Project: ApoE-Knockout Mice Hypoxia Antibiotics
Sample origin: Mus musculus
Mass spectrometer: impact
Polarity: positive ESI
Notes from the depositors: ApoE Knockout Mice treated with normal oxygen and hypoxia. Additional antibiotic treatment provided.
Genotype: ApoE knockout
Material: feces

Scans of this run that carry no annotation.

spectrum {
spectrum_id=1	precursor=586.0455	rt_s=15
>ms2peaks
  pic 148.0026 / 25.1
  pic 159.0833 / 12.4
  pic 164.9207 / 24.8
  pic 169.9872 / 100.0
  pic 170.9695 / 16.8
  pic 185.9619 / 21.8
  pic 203.0488 / 24.0
  pic 289.9423 / 15.1
  pic 296.9945 / 13.8
  pic 306.9573 / 13.2
  pic 311.9227 / 16.5
  pic 316.9855 / 26.4
  pic 346.1600 / 15.7
  pic 365.1051 / 26.4
}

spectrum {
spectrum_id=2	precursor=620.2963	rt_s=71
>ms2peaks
  pic 269.9376 / 7.0
  pic 289.9450 / 9.9
  pic 331.9538 / 14.8
  pic 351.9625 / 9.2
  pic 393.9717 / 21.6
  pic 413.9762 / 14.8
  pic 415.9736 / 17.3
  pic 455.9870 / 20.7
  pic 457.9828 / 7.2
  pic 475.9945 / 23.3
  pic 477.9896 / 39.6
  pic 540.0053 / 100.0
  pic 541.0074 / 10.4
  pic 558.0163 / 33.8
}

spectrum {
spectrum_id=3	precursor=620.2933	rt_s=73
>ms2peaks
  pic 289.9426 / 7.8
  pic 290.9290 / 7.6
  pic 331.9535 / 16.1
  pic 351.9601 / 10.1
  pic 393.9708 / 25.5
  pic 413.9771 / 21.7
  pic 415.9740 / 20.0
  pic 455.9879 / 32.4
  pic 457.9824 / 8.3
  pic 475.9934 / 23.2
  pic 477.9895 / 38.9
  pic 540.0059 / 100.0
  pic 541.0057 / 11.3
  pic 558.0156 / 37.2
}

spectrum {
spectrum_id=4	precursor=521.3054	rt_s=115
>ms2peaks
  pic 86.0962 / 85.7
  pic 120.0818 / 47.2
  pic 157.1332 / 86.8
  pic 158.0926 / 48.6
  pic 169.1337 / 100.0
  pic 175.1206 / 86.8
  pic 185.0918 / 51.0
  pic 185.1283 / 81.6
  pic 187.1444 / 77.1
  pic 197.1279 / 60.7
  pic 201.1252 / 46.2
  pic 215.1385 / 42.4
  pic 298.1758 / 46.2
  pic 360.1957 / 48.6
}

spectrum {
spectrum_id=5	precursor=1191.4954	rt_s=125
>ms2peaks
  pic 337.2519 / 10.9
  pic 462.2665 / 100.0
  pic 463.2699 / 25.1
  pic 478.2609 / 10.6
  pic 480.2772 / 65.7
  pic 481.2805 / 17.0
  pic 498.2863 / 58.1
  pic 499.2904 / 14.8
  pic 516.2969 / 16.9
  pic 1013.5746 / 11.4
  pic 1014.5786 / 8.3
  pic 1031.5852 / 12.6
  pic 1032.5892 / 7.1
  pic 1111.5436 / 9.8
}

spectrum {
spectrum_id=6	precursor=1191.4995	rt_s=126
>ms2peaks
  pic 337.2534 / 13.5
  pic 462.2670 / 100.0
  pic 463.2704 / 29.9
  pic 464.2644 / 7.8
  pic 478.2615 / 7.5
  pic 480.2770 / 99.9
  pic 481.2803 / 26.8
  pic 482.2774 / 10.9
  pic 498.2882 / 70.3
  pic 499.2905 / 18.8
  pic 516.2963 / 13.6
  pic 1013.5754 / 14.5
  pic 1031.5870 / 17.4
  pic 1111.5415 / 7.9
}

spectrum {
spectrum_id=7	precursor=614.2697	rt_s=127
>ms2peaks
  pic 126.0219 / 8.5
  pic 199.1491 / 7.1
  pic 208.0640 / 9.3
  pic 227.1031 / 6.7
  pic 227.1446 / 11.7
  pic 242.1510 / 7.1
  pic 319.2413 / 12.6
  pic 337.2523 / 48.5
  pic 338.2552 / 12.8
  pic 462.2663 / 100.0
  pic 463.2680 / 33.8
  pic 464.2674 / 8.4
  pic 480.2765 / 20.4
  pic 481.2787 / 8.0
}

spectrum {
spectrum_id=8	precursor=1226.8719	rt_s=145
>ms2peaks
  pic 337.2527 / 4.7
  pic 355.2640 / 67.0
  pic 356.2667 / 15.2
  pic 357.2695 / 2.2
  pic 373.2745 / 100.0
  pic 374.2774 / 24.4
  pic 375.2800 / 3.2
  pic 391.2839 / 15.3
  pic 392.2876 / 4.6
  pic 409.2943 / 3.5
  pic 817.5806 / 5.4
  pic 818.5825 / 3.5
}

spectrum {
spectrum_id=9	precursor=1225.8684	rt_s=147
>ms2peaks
  pic 337.2528 / 4.3
  pic 355.2638 / 44.4
  pic 356.2667 / 10.4
  pic 373.2744 / 100.0
  pic 374.2775 / 20.5
  pic 375.2801 / 2.6
  pic 391.2839 / 13.1
  pic 392.2868 / 3.7
  pic 817.5792 / 3.1
}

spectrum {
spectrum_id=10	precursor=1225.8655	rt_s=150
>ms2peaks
  pic 337.2531 / 5.2
  pic 353.2475 / 3.6
  pic 355.2636 / 50.0
  pic 356.2663 / 11.6
  pic 371.2580 / 8.2
  pic 373.2740 / 100.0
  pic 374.2773 / 23.6
  pic 389.2679 / 8.3
  pic 391.2846 / 82.8
  pic 392.2869 / 19.8
  pic 407.2785 / 11.7
  pic 408.2816 / 3.8
  pic 817.5793 / 11.3
  pic 818.5829 / 6.2
}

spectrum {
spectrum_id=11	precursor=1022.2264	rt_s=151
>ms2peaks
  pic 159.1173 / 3.1
  pic 337.2525 / 7.5
  pic 355.2634 / 65.7
  pic 356.2666 / 15.5
  pic 357.2693 / 2.2
  pic 373.2742 / 100.0
  pic 374.2770 / 24.2
  pic 375.2787 / 3.3
  pic 391.2840 / 56.0
  pic 392.2870 / 13.9
  pic 393.2895 / 2.2
  pic 817.5780 / 4.4
  pic 818.5814 / 2.0
}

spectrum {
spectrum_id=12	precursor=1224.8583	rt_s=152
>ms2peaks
  pic 337.2524 / 6.5
  pic 353.2468 / 4.1
  pic 355.2635 / 56.6
  pic 356.2667 / 13.8
  pic 371.2584 / 8.3
  pic 373.2739 / 100.0
  pic 374.2765 / 23.6
  pic 375.2793 / 3.4
  pic 389.2680 / 7.9
  pic 391.2840 / 65.4
  pic 392.2875 / 19.3
  pic 407.2783 / 10.8
  pic 817.5789 / 7.0
  pic 818.5815 / 5.0
}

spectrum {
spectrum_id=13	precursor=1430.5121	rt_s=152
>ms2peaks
  pic 337.2517 / 6.0
  pic 355.2634 / 48.3
  pic 356.2674 / 14.7
  pic 371.2557 / 6.0
  pic 373.2731 / 100.0
  pic 374.2760 / 31.7
  pic 389.2693 / 11.2
  pic 391.2840 / 80.6
  pic 392.2870 / 25.9
  pic 393.2888 / 5.4
  pic 407.2786 / 16.4
  pic 409.2898 / 6.5
  pic 817.5778 / 21.2
  pic 818.5781 / 12.2
}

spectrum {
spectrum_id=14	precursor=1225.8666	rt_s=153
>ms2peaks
  pic 337.2532 / 7.6
  pic 353.2487 / 5.4
  pic 355.2632 / 59.4
  pic 356.2659 / 16.8
  pic 371.2581 / 11.3
  pic 373.2738 / 100.0
  pic 374.2764 / 26.2
  pic 389.2680 / 14.4
  pic 391.2838 / 59.5
  pic 392.2860 / 13.7
  pic 407.2778 / 22.0
  pic 408.2813 / 7.6
  pic 409.2914 / 7.1
  pic 817.5795 / 8.2
}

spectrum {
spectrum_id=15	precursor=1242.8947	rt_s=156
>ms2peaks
  pic 355.2638 / 8.3
  pic 373.2750 / 100.0
  pic 374.2781 / 21.0
  pic 375.2809 / 2.8
  pic 391.2846 / 7.8
  pic 426.3216 / 26.4
  pic 427.3246 / 6.7
  pic 431.2773 / 3.7
  pic 799.5696 / 3.7
  pic 817.5807 / 20.6
  pic 818.5848 / 8.7
  pic 819.5870 / 2.3
}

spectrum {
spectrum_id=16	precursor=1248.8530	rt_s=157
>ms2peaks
  pic 355.2629 / 14.4
  pic 373.2737 / 82.7
  pic 374.2765 / 60.7
  pic 375.2791 / 17.2
  pic 391.2830 / 9.8
  pic 426.3203 / 24.5
  pic 427.3237 / 21.7
  pic 431.2764 / 100.0
  pic 432.2793 / 31.1
  pic 449.2868 / 19.1
  pic 818.5831 / 17.9
  pic 819.5864 / 13.0
  pic 839.5618 / 28.3
  pic 840.5656 / 15.2
}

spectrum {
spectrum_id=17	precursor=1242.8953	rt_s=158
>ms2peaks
  pic 355.2637 / 23.2
  pic 356.2661 / 5.0
  pic 373.2741 / 100.0
  pic 374.2775 / 26.0
  pic 375.2795 / 3.5
  pic 391.2841 / 12.0
  pic 426.3209 / 44.9
  pic 427.3234 / 11.5
  pic 429.2620 / 4.2
  pic 431.2765 / 12.7
  pic 799.5692 / 4.7
  pic 817.5801 / 23.4
  pic 818.5834 / 11.4
  pic 819.5856 / 3.8
}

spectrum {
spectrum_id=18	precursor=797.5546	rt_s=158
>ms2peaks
  pic 247.1704 / 6.7
  pic 335.2363 / 5.1
  pic 337.2504 / 9.6
  pic 353.2473 / 23.2
  pic 354.2505 / 6.1
  pic 355.2632 / 100.0
  pic 356.2660 / 25.6
  pic 357.2692 / 5.6
  pic 371.2575 / 16.7
  pic 372.2622 / 5.2
  pic 373.2737 / 97.9
  pic 374.2760 / 22.0
  pic 389.2677 / 20.6
  pic 390.2709 / 7.3
}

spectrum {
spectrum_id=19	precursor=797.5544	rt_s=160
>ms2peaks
  pic 245.1540 / 6.2
  pic 247.1695 / 9.0
  pic 337.2534 / 7.4
  pic 343.2653 / 6.1
  pic 353.2476 / 21.6
  pic 354.2521 / 8.3
  pic 355.2629 / 93.0
  pic 356.2663 / 23.3
  pic 357.2726 / 6.3
  pic 371.2575 / 22.1
  pic 373.2733 / 100.0
  pic 374.2775 / 22.2
  pic 389.2690 / 28.3
  pic 390.2728 / 6.9
}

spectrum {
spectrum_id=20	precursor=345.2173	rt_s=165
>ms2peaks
  pic 146.0608 / 53.0
  pic 147.0599 / 15.7
  pic 172.0376 / 30.6
  pic 180.1044 / 18.1
  pic 184.0758 / 51.0
  pic 185.0748 / 15.9
  pic 187.0882 / 19.4
  pic 201.0635 / 20.9
  pic 216.0675 / 28.9
  pic 228.0712 / 53.2
  pic 284.2005 / 49.5
  pic 285.1977 / 100.0
  pic 286.2039 / 23.9
  pic 345.2160 / 24.2
}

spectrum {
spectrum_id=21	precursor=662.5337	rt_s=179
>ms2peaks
  pic 109.1001 / 3.0
  pic 121.0986 / 3.0
  pic 171.1225 / 2.5
  pic 224.2375 / 5.0
  pic 238.2487 / 2.9
  pic 254.2479 / 100.0
  pic 255.2516 / 16.3
  pic 256.2639 / 9.2
  pic 257.2666 / 3.9
  pic 272.2597 / 5.9
  pic 274.2727 / 15.4
  pic 275.2787 / 3.8
  pic 337.2774 / 5.0
  pic 338.2774 / 3.2
}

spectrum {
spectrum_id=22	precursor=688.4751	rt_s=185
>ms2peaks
  pic 95.0866 / 6.2
  pic 135.0826 / 6.1
  pic 224.2368 / 8.3
  pic 226.2522 / 11.5
  pic 236.2367 / 6.2
  pic 254.2489 / 100.0
  pic 255.2513 / 15.2
  pic 256.2633 / 62.3
  pic 257.2674 / 19.8
  pic 272.2577 / 8.6
  pic 274.2738 / 66.7
  pic 275.2773 / 13.0
  pic 280.2624 / 26.1
  pic 281.2677 / 6.2
}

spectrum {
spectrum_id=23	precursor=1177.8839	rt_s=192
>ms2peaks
  pic 339.2691 / 6.5
  pic 357.2425 / 3.1
  pic 357.2805 / 100.0
  pic 358.2829 / 29.3
  pic 359.2851 / 2.9
  pic 375.2896 / 18.1
  pic 376.2927 / 4.1
  pic 767.5782 / 2.2
  pic 785.5909 / 12.9
  pic 786.5941 / 6.4
}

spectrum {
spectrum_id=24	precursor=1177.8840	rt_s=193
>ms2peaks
  pic 339.2685 / 4.8
  pic 357.2469 / 3.5
  pic 357.2802 / 100.0
  pic 358.2829 / 20.5
  pic 359.2857 / 2.4
  pic 375.2894 / 13.0
  pic 376.2928 / 3.0
  pic 785.5901 / 9.0
  pic 786.5928 / 3.5
}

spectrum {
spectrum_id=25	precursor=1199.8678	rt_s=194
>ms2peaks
  pic 413.2657 / 8.6
  pic 414.2684 / 2.5
  pic 415.2820 / 100.0
  pic 416.2855 / 28.1
  pic 417.2864 / 3.8
  pic 433.2920 / 25.7
  pic 434.2978 / 7.0
  pic 807.5721 / 14.9
  pic 808.5739 / 9.7
  pic 809.5763 / 2.0
}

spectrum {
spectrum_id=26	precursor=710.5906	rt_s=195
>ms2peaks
  pic 282.2802 / 11.5
  pic 283.2809 / 2.4
  pic 300.2888 / 18.6
  pic 301.2926 / 3.8
  pic 318.3004 / 100.0
  pic 319.3028 / 17.8
  pic 320.3055 / 4.6
}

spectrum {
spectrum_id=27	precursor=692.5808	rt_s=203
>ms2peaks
  pic 252.2698 / 4.7
  pic 253.1960 / 2.7
  pic 264.2709 / 4.2
  pic 282.2800 / 100.0
  pic 283.2825 / 20.1
  pic 284.2855 / 2.2
  pic 299.2022 / 2.5
  pic 300.2900 / 9.3
  pic 357.2789 / 12.3
  pic 358.2817 / 3.4
}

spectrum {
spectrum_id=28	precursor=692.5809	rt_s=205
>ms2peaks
  pic 211.2094 / 5.0
  pic 252.2699 / 12.2
  pic 264.2674 / 5.0
  pic 265.2574 / 2.6
  pic 282.2793 / 100.0
  pic 283.2832 / 20.9
  pic 300.2886 / 13.0
  pic 301.2946 / 4.7
  pic 357.2806 / 3.2
}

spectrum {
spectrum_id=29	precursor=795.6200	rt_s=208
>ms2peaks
  pic 104.1072 / 12.9
  pic 184.0746 / 100.0
  pic 185.0770 / 5.4
  pic 478.3290 / 5.4
  pic 496.3389 / 63.3
  pic 497.3417 / 15.5
  pic 498.3453 / 4.0
}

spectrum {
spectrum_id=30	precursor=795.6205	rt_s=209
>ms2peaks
  pic 104.1072 / 23.0
  pic 184.0745 / 82.1
  pic 185.0773 / 4.9
  pic 258.1102 / 2.3
  pic 313.2743 / 2.2
  pic 478.3289 / 7.1
  pic 479.3314 / 2.1
  pic 496.3394 / 100.0
  pic 497.3420 / 28.3
  pic 498.3438 / 5.3
}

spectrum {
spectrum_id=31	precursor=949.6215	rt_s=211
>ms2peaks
  pic 104.1073 / 17.7
  pic 184.0739 / 34.0
  pic 185.0757 / 3.2
  pic 459.2476 / 2.0
  pic 478.3276 / 5.1
  pic 496.3395 / 100.0
  pic 497.3432 / 23.8
  pic 498.3446 / 5.1
  pic 518.3221 / 4.6
}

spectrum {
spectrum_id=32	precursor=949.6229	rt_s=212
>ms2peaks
  pic 104.1072 / 13.4
  pic 184.0743 / 37.5
  pic 185.0795 / 3.5
  pic 478.3275 / 4.2
  pic 479.3321 / 2.2
  pic 496.3395 / 100.0
  pic 497.3423 / 25.4
  pic 498.3440 / 5.1
}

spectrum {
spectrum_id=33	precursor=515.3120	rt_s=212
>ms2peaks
  pic 86.0971 / 2.9
  pic 104.1075 / 40.9
  pic 105.1086 / 2.3
  pic 146.9821 / 30.0
  pic 164.9938 / 2.4
  pic 176.9920 / 2.2
  pic 184.0741 / 4.7
  pic 216.9804 / 3.6
  pic 313.2742 / 30.5
  pic 314.2800 / 3.8
  pic 415.2244 / 4.3
  pic 459.2478 / 100.0
  pic 460.2524 / 14.0
  pic 478.3263 / 3.6
}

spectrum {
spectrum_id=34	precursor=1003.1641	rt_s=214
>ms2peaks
  pic 104.1069 / 33.5
  pic 184.0745 / 41.4
  pic 459.2490 / 24.4
  pic 460.2544 / 7.6
  pic 478.3291 / 7.7
  pic 496.3398 / 100.0
  pic 497.3425 / 28.8
  pic 498.3458 / 5.9
  pic 508.3397 / 5.6
  pic 510.3525 / 3.4
  pic 518.3219 / 79.4
  pic 519.3230 / 17.9
  pic 991.6732 / 10.4
  pic 992.6740 / 7.8
}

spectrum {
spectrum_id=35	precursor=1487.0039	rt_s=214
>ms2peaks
  pic 104.1068 / 8.4
  pic 184.0740 / 11.6
  pic 478.3302 / 4.0
  pic 496.3400 / 100.0
  pic 497.3433 / 26.7
  pic 498.3462 / 4.0
  pic 510.3554 / 2.2
  pic 599.4375 / 3.7
  pic 991.6707 / 46.5
  pic 992.6736 / 25.2
  pic 993.6794 / 9.4
}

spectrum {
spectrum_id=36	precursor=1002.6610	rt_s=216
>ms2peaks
  pic 104.1074 / 41.0
  pic 184.0749 / 33.4
  pic 459.2484 / 27.7
  pic 460.2526 / 6.9
  pic 478.3299 / 7.1
  pic 496.3402 / 100.0
  pic 497.3424 / 30.6
  pic 498.3458 / 4.9
  pic 510.3528 / 4.0
  pic 518.3203 / 76.3
  pic 519.3246 / 17.2
  pic 520.3271 / 4.6
  pic 991.6703 / 17.0
  pic 992.6701 / 9.8
}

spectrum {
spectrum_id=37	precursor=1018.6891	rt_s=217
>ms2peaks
  pic 104.1072 / 15.0
  pic 184.0743 / 100.0
  pic 185.0766 / 6.4
  pic 459.2479 / 3.8
  pic 460.2540 / 3.4
  pic 478.3278 / 4.3
  pic 496.3387 / 55.4
  pic 497.3423 / 16.3
  pic 498.3449 / 3.7
  pic 518.3209 / 9.2
  pic 519.3251 / 6.8
  pic 522.3542 / 35.1
  pic 523.3576 / 10.3
  pic 1018.6880 / 8.7
}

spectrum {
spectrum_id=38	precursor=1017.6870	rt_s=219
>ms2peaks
  pic 104.1071 / 10.8
  pic 184.0746 / 100.0
  pic 185.0764 / 5.3
  pic 459.2473 / 5.1
  pic 478.3291 / 3.2
  pic 496.3392 / 55.3
  pic 497.3413 / 14.4
  pic 518.3207 / 13.9
  pic 519.3223 / 7.0
  pic 522.3549 / 36.4
  pic 523.3575 / 11.3
  pic 524.3600 / 2.7
  pic 1017.6850 / 14.7
}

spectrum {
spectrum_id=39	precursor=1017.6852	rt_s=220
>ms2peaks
  pic 104.1068 / 16.1
  pic 184.0743 / 100.0
  pic 185.0761 / 4.2
  pic 459.2509 / 6.2
  pic 460.2516 / 2.8
  pic 478.3278 / 3.8
  pic 496.3394 / 55.1
  pic 497.3421 / 15.0
  pic 518.3200 / 17.1
  pic 519.3223 / 7.0
  pic 522.3549 / 49.0
  pic 523.3577 / 11.3
  pic 524.3600 / 3.2
  pic 1017.6854 / 12.6
}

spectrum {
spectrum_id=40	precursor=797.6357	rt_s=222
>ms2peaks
  pic 86.0968 / 2.8
  pic 104.1072 / 22.8
  pic 184.0743 / 70.3
  pic 185.0772 / 4.3
  pic 258.1111 / 3.0
  pic 313.2743 / 3.6
  pic 478.3286 / 8.6
  pic 479.3285 / 2.7
  pic 496.3391 / 100.0
  pic 497.3426 / 25.0
  pic 498.3460 / 4.7
}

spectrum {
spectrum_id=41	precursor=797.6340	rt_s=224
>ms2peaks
  pic 86.0948 / 2.1
  pic 104.1075 / 36.7
  pic 105.1078 / 2.6
  pic 184.0745 / 85.9
  pic 185.0773 / 4.7
  pic 258.1073 / 2.2
  pic 313.2739 / 3.5
  pic 478.3283 / 10.2
  pic 479.3306 / 3.3
  pic 496.3383 / 100.0
  pic 497.3419 / 28.9
  pic 498.3479 / 9.4
  pic 522.3566 / 2.7
}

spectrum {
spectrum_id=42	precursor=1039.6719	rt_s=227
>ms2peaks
  pic 86.0985 / 4.9
  pic 104.1070 / 40.7
  pic 184.0738 / 47.5
  pic 459.2478 / 13.2
  pic 485.2645 / 19.7
  pic 496.3371 / 6.2
  pic 504.3403 / 8.1
  pic 518.3223 / 40.9
  pic 519.3204 / 9.9
  pic 522.3551 / 100.0
  pic 523.3583 / 14.1
  pic 544.3376 / 44.5
  pic 545.3400 / 21.6
  pic 1039.6670 / 8.7
}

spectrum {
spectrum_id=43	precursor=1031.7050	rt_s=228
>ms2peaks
  pic 104.1070 / 38.2
  pic 184.0747 / 71.7
  pic 185.0741 / 7.7
  pic 504.3407 / 15.0
  pic 505.3443 / 8.0
  pic 510.3554 / 100.0
  pic 511.3552 / 28.1
  pic 518.3229 / 10.9
  pic 522.3526 / 91.2
  pic 523.3598 / 21.6
  pic 532.3426 / 15.1
  pic 544.3363 / 22.6
  pic 545.3351 / 10.3
  pic 1031.6942 / 26.0
}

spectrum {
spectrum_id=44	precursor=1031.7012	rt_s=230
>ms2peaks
  pic 104.1070 / 42.2
  pic 184.0740 / 62.3
  pic 492.3424 / 8.9
  pic 504.3468 / 6.9
  pic 510.3551 / 90.1
  pic 511.3582 / 26.2
  pic 518.3199 / 9.4
  pic 522.3545 / 100.0
  pic 523.3589 / 25.7
  pic 524.3604 / 8.2
  pic 532.3397 / 7.4
  pic 544.3382 / 13.7
  pic 545.3406 / 6.4
  pic 1031.7008 / 23.5
}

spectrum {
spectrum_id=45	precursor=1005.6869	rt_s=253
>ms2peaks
  pic 104.1072 / 10.8
  pic 184.0743 / 31.3
  pic 185.0760 / 2.1
  pic 506.3596 / 5.7
  pic 524.3705 / 100.0
  pic 525.3741 / 25.8
  pic 526.3757 / 4.8
}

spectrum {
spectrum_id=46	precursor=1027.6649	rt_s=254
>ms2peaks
  pic 104.1060 / 22.5
  pic 105.1108 / 3.8
  pic 184.0765 / 3.5
  pic 487.2077 / 2.3
  pic 487.2796 / 41.7
  pic 488.2797 / 10.6
  pic 489.2884 / 3.4
  pic 506.3654 / 3.2
  pic 524.3731 / 14.7
  pic 525.3760 / 3.0
  pic 546.3527 / 100.0
  pic 547.2491 / 2.5
  pic 547.3542 / 28.3
  pic 548.3549 / 7.9
}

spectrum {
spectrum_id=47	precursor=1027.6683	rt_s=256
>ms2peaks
  pic 104.1069 / 16.9
  pic 105.1124 / 2.9
  pic 184.0756 / 4.2
  pic 341.3065 / 2.8
  pic 487.2799 / 27.7
  pic 488.2781 / 6.2
  pic 506.3569 / 2.6
  pic 524.3705 / 14.5
  pic 525.3674 / 3.0
  pic 546.3509 / 100.0
  pic 547.3555 / 25.0
  pic 548.3574 / 7.5
}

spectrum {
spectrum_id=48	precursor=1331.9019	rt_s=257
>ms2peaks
  pic 86.0973 / 3.6
  pic 104.1068 / 26.6
  pic 487.2794 / 14.0
  pic 488.2814 / 6.4
  pic 524.3690 / 7.4
  pic 525.3790 / 3.7
  pic 538.3854 / 4.0
  pic 546.3531 / 100.0
  pic 547.3554 / 28.8
  pic 548.3610 / 10.0
  pic 1067.2054 / 4.2
  pic 1069.7146 / 27.0
  pic 1070.7196 / 24.2
  pic 1071.7190 / 7.0
}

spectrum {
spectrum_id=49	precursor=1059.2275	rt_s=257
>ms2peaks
  pic 104.1076 / 49.7
  pic 184.0746 / 45.9
  pic 487.2782 / 26.7
  pic 488.2819 / 10.7
  pic 506.3614 / 6.0
  pic 524.3704 / 100.0
  pic 525.3727 / 29.6
  pic 526.3763 / 6.5
  pic 536.3690 / 6.0
  pic 538.3892 / 6.5
  pic 546.3527 / 71.5
  pic 547.3557 / 17.2
  pic 1047.7314 / 18.8
  pic 1048.7334 / 11.6
}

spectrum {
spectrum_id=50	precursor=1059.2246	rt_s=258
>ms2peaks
  pic 104.1071 / 33.0
  pic 184.0742 / 45.5
  pic 185.0752 / 5.1
  pic 487.2793 / 22.1
  pic 488.2845 / 5.8
  pic 506.3586 / 8.5
  pic 524.3707 / 100.0
  pic 525.3753 / 34.5
  pic 538.3826 / 6.6
  pic 546.3525 / 68.8
  pic 547.3539 / 20.1
  pic 548.3594 / 5.9
  pic 1047.7355 / 9.8
  pic 1048.7333 / 8.2
}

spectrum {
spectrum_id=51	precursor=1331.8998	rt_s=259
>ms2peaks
  pic 104.1075 / 31.8
  pic 487.2781 / 20.7
  pic 488.2835 / 6.2
  pic 524.3698 / 8.0
  pic 525.3719 / 3.6
  pic 538.3865 / 4.6
  pic 546.3529 / 100.0
  pic 547.3562 / 33.6
  pic 548.3574 / 6.7
  pic 1066.7279 / 2.6
  pic 1069.7167 / 28.8
  pic 1070.7203 / 19.7
  pic 1071.7157 / 6.7
  pic 1072.7526 / 2.8
}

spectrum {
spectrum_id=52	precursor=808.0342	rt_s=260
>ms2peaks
  pic 104.1067 / 47.9
  pic 146.9849 / 9.7
  pic 184.0745 / 22.6
  pic 341.2657 / 8.0
  pic 341.3109 / 14.2
  pic 487.2788 / 74.8
  pic 488.2842 / 27.7
  pic 524.3698 / 8.7
  pic 525.3798 / 6.5
  pic 543.3292 / 9.7
  pic 543.8396 / 5.7
  pic 546.3517 / 100.0
  pic 547.2976 / 6.7
  pic 547.3557 / 16.8
}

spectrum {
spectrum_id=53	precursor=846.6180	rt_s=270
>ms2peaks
  pic 104.1074 / 32.7
  pic 105.1112 / 2.4
  pic 146.9830 / 3.4
  pic 341.3063 / 2.3
  pic 487.2800 / 68.9
  pic 488.2827 / 14.5
  pic 489.2844 / 5.2
  pic 544.3372 / 2.2
  pic 546.3525 / 100.0
  pic 547.3546 / 27.6
  pic 548.3589 / 5.1
}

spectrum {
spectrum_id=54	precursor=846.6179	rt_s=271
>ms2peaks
  pic 86.0983 / 2.5
  pic 104.1069 / 26.2
  pic 146.9830 / 5.6
  pic 341.3075 / 2.4
  pic 487.2802 / 82.0
  pic 488.2821 / 20.3
  pic 489.2838 / 2.2
  pic 544.3394 / 3.2
  pic 546.3520 / 100.0
  pic 547.3547 / 30.0
  pic 548.3557 / 5.3
}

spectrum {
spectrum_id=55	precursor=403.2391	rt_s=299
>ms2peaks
  pic 105.0725 / 20.7
  pic 173.0859 / 23.2
  pic 174.0900 / 52.2
  pic 188.1060 / 59.3
  pic 202.1224 / 56.3
  pic 213.1155 / 41.3
  pic 216.1383 / 19.6
  pic 228.1396 / 46.6
  pic 347.1735 / 23.0
  pic 359.1722 / 24.8
  pic 373.1913 / 100.0
  pic 374.1930 / 18.6
  pic 387.2048 / 23.0
  pic 388.2111 / 23.8
}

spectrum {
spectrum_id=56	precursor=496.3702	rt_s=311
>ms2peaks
  pic 98.9844 / 5.3
  pic 104.1080 / 20.5
  pic 109.1031 / 2.7
  pic 125.0007 / 7.5
  pic 140.0681 / 3.4
  pic 146.1133 / 2.9
  pic 155.0103 / 5.4
  pic 184.0739 / 100.0
  pic 185.0789 / 3.8
  pic 258.1142 / 3.0
  pic 313.2733 / 4.9
  pic 322.3471 / 14.2
  pic 323.3512 / 6.7
  pic 340.3546 / 7.9
}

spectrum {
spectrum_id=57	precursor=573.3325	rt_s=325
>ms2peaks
  pic 105.1073 / 9.7
  pic 185.1006 / 9.7
  pic 205.0561 / 11.8
  pic 241.0354 / 11.8
  pic 242.0483 / 13.4
  pic 267.0988 / 11.5
  pic 281.0497 / 16.3
  pic 282.2820 / 11.8
  pic 283.0640 / 9.1
  pic 299.0661 / 10.4
  pic 301.0814 / 24.0
  pic 515.3080 / 19.9
  pic 555.3199 / 11.1
  pic 573.3305 / 100.0
}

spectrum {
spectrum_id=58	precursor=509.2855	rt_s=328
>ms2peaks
  pic 109.1013 / 22.1
  pic 119.0854 / 13.8
  pic 123.1153 / 13.4
  pic 142.9386 / 20.7
  pic 147.1165 / 16.5
  pic 161.1350 / 20.0
  pic 175.1530 / 21.5
  pic 184.0728 / 23.8
  pic 189.1650 / 14.6
  pic 215.1798 / 14.0
  pic 236.2336 / 15.9
  pic 264.2701 / 14.2
  pic 369.3493 / 17.5
  pic 509.2858 / 100.0
}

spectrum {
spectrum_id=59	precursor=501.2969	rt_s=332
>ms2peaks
  pic 104.1091 / 2.1
  pic 123.1130 / 2.2
  pic 130.0466 / 2.3
  pic 182.0569 / 2.5
  pic 197.0879 / 3.0
  pic 209.0470 / 2.2
  pic 222.1656 / 2.3
  pic 231.1029 / 2.1
  pic 326.2906 / 3.0
  pic 341.3047 / 2.4
  pic 461.2632 / 2.2
  pic 499.2799 / 2.5
  pic 499.3408 / 2.4
  pic 501.2967 / 100.0
}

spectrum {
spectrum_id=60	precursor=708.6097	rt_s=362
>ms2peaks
  pic 106.0669 / 4.5
  pic 124.9983 / 4.2
  pic 154.0812 / 7.0
  pic 184.0735 / 71.5
  pic 185.0780 / 11.0
  pic 186.0737 / 4.6
  pic 339.2864 / 18.0
  pic 365.2859 / 4.7
  pic 365.3093 / 6.1
  pic 375.2284 / 4.2
  pic 392.2325 / 4.2
  pic 392.3144 / 100.0
  pic 393.3141 / 27.9
  pic 394.3156 / 5.7
}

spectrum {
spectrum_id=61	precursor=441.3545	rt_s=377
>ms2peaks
  pic 81.0715 / 8.5
  pic 102.0912 / 7.4
  pic 109.0844 / 11.7
  pic 109.1018 / 10.9
  pic 133.1029 / 8.5
  pic 135.0795 / 7.4
  pic 144.1015 / 10.7
  pic 159.0692 / 7.6
  pic 165.0936 / 13.0
  pic 249.2168 / 7.6
  pic 298.2515 / 9.1
  pic 340.3221 / 9.4
  pic 439.3134 / 10.4
  pic 441.3531 / 100.0
}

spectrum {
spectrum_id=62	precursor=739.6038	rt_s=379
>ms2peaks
  pic 117.0923 / 2.2
  pic 123.1186 / 2.2
  pic 146.9840 / 4.2
  pic 184.0746 / 11.2
  pic 381.2972 / 100.0
  pic 382.3013 / 30.9
  pic 383.3018 / 6.1
  pic 490.3117 / 2.4
  pic 535.4409 / 2.0
  pic 557.4202 / 2.9
  pic 559.4324 / 4.5
  pic 682.4290 / 2.1
  pic 737.4059 / 2.0
}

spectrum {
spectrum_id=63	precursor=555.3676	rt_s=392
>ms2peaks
  pic 106.0689 / 9.0
  pic 109.1031 / 13.4
  pic 161.1315 / 12.2
  pic 197.0811 / 38.8
  pic 199.0856 / 8.0
  pic 237.2413 / 8.0
  pic 252.2671 / 30.6
  pic 264.2685 / 100.0
  pic 265.2722 / 33.2
  pic 282.2790 / 49.0
  pic 300.2894 / 13.0
  pic 318.3016 / 8.4
  pic 520.5162 / 8.4
  pic 538.5172 / 24.0
}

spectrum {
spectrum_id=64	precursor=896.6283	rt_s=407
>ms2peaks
  pic 264.2688 / 16.5
  pic 265.2536 / 11.9
  pic 282.2816 / 64.0
  pic 283.2787 / 10.0
  pic 300.2862 / 21.5
  pic 314.2707 / 13.8
  pic 318.3038 / 8.6
  pic 518.4945 / 12.9
  pic 536.5010 / 25.9
  pic 554.5126 / 100.0
  pic 555.5172 / 41.2
  pic 572.5235 / 58.4
  pic 573.5242 / 19.7
  pic 574.5305 / 9.6
}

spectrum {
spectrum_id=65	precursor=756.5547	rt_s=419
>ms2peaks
  pic 86.0923 / 3.0
  pic 135.1139 / 3.0
  pic 146.9864 / 4.4
  pic 148.0019 / 4.1
  pic 177.0900 / 4.5
  pic 183.1388 / 3.0
  pic 184.0741 / 100.0
  pic 185.0776 / 4.3
  pic 241.2403 / 3.0
  pic 268.0707 / 3.2
  pic 496.3464 / 3.4
  pic 638.4546 / 3.2
  pic 753.4691 / 3.9
  pic 756.5581 / 99.3
}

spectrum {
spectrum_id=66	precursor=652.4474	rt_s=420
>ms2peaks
  pic 177.1206 / 3.2
  pic 178.1252 / 4.5
  pic 184.0742 / 79.4
  pic 185.0769 / 6.0
  pic 190.1219 / 3.8
  pic 203.1297 / 3.5
  pic 218.1545 / 93.8
  pic 219.1600 / 18.7
  pic 236.2414 / 5.5
  pic 264.2664 / 3.2
  pic 405.7645 / 7.6
  pic 435.2999 / 100.0
  pic 436.3040 / 28.4
  pic 437.2914 / 4.2
}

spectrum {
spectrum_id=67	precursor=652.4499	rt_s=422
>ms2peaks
  pic 125.0006 / 9.6
  pic 184.0740 / 100.0
  pic 185.0775 / 8.6
  pic 200.1014 / 5.8
  pic 218.1546 / 55.8
  pic 219.1576 / 13.7
  pic 264.2686 / 15.0
  pic 265.2721 / 10.2
  pic 435.2995 / 82.1
  pic 436.3021 / 20.9
  pic 437.3139 / 7.6
  pic 632.6158 / 7.5
  pic 636.4097 / 5.2
  pic 652.4493 / 9.5
}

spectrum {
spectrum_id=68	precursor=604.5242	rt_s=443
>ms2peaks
  pic 95.0871 / 7.7
  pic 131.0911 / 7.5
  pic 159.0592 / 7.5
  pic 236.2372 / 7.0
  pic 256.1746 / 6.8
  pic 265.1896 / 8.0
  pic 268.3021 / 6.8
  pic 437.2101 / 8.0
  pic 497.2960 / 7.5
  pic 524.7170 / 7.7
  pic 602.3622 / 7.5
  pic 602.4062 / 7.5
  pic 602.5100 / 48.2
  pic 604.5231 / 100.0
}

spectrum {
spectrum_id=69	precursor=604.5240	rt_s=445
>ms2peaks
  pic 97.0644 / 7.1
  pic 102.0671 / 8.0
  pic 176.1065 / 7.6
  pic 183.1953 / 9.4
  pic 234.1453 / 7.8
  pic 243.1802 / 7.8
  pic 243.2051 / 7.1
  pic 267.2137 / 8.5
  pic 329.0557 / 9.9
  pic 361.1611 / 8.0
  pic 434.4331 / 9.7
  pic 602.4129 / 12.3
  pic 602.5162 / 25.2
  pic 604.5240 / 100.0
}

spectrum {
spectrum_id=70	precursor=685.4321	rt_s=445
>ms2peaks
  pic 111.1092 / 8.3
  pic 184.0699 / 7.5
  pic 219.1515 / 7.7
  pic 241.1659 / 7.3
  pic 268.2694 / 6.4
  pic 280.3032 / 6.9
  pic 283.2548 / 7.1
  pic 287.2605 / 6.4
  pic 295.1612 / 6.6
  pic 339.6881 / 6.4
  pic 497.2596 / 7.1
  pic 553.3197 / 7.9
  pic 643.4554 / 6.8
  pic 685.4355 / 100.0
}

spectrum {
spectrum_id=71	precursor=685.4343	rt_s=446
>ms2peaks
  pic 163.0929 / 3.4
  pic 175.1331 / 4.3
  pic 184.0704 / 6.3
  pic 260.1614 / 3.9
  pic 327.1909 / 3.2
  pic 441.2181 / 3.2
  pic 463.2872 / 3.5
  pic 496.2642 / 4.3
  pic 497.2772 / 8.2
  pic 609.4005 / 4.1
  pic 643.3799 / 3.2
  pic 663.1171 / 4.2
  pic 683.5115 / 3.4
  pic 685.4318 / 100.0
}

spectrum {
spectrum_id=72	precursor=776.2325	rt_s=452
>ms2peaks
  pic 167.0564 / 18.2
  pic 184.0745 / 28.9
  pic 223.0642 / 33.2
  pic 225.0467 / 24.5
  pic 281.0523 / 20.9
  pic 299.0621 / 39.7
  pic 341.0220 / 14.1
  pic 355.0706 / 100.0
  pic 356.0695 / 29.3
  pic 359.0281 / 36.4
  pic 360.0305 / 17.1
  pic 361.0217 / 17.7
  pic 371.1033 / 17.0
  pic 429.0815 / 19.7
}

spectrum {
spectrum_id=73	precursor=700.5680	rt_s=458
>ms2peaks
  pic 99.0419 / 11.9
  pic 125.0026 / 12.6
  pic 184.0743 / 76.8
  pic 217.1471 / 9.7
  pic 252.2718 / 18.2
  pic 264.2667 / 100.0
  pic 265.2703 / 29.3
  pic 282.2781 / 20.8
  pic 283.2863 / 13.6
  pic 457.2589 / 9.2
  pic 502.4940 / 16.2
  pic 504.5100 / 13.6
  pic 520.5154 / 9.4
  pic 638.4543 / 9.4
}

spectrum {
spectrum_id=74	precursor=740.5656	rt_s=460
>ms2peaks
  pic 95.0850 / 9.7
  pic 133.1008 / 7.4
  pic 135.1209 / 7.6
  pic 149.1258 / 8.5
  pic 161.1154 / 6.9
  pic 184.0759 / 14.3
  pic 311.2740 / 8.3
  pic 322.2178 / 7.6
  pic 361.3016 / 8.1
  pic 539.4068 / 8.1
  pic 686.9370 / 7.4
  pic 736.2631 / 7.6
  pic 738.5541 / 12.7
  pic 740.5629 / 100.0
}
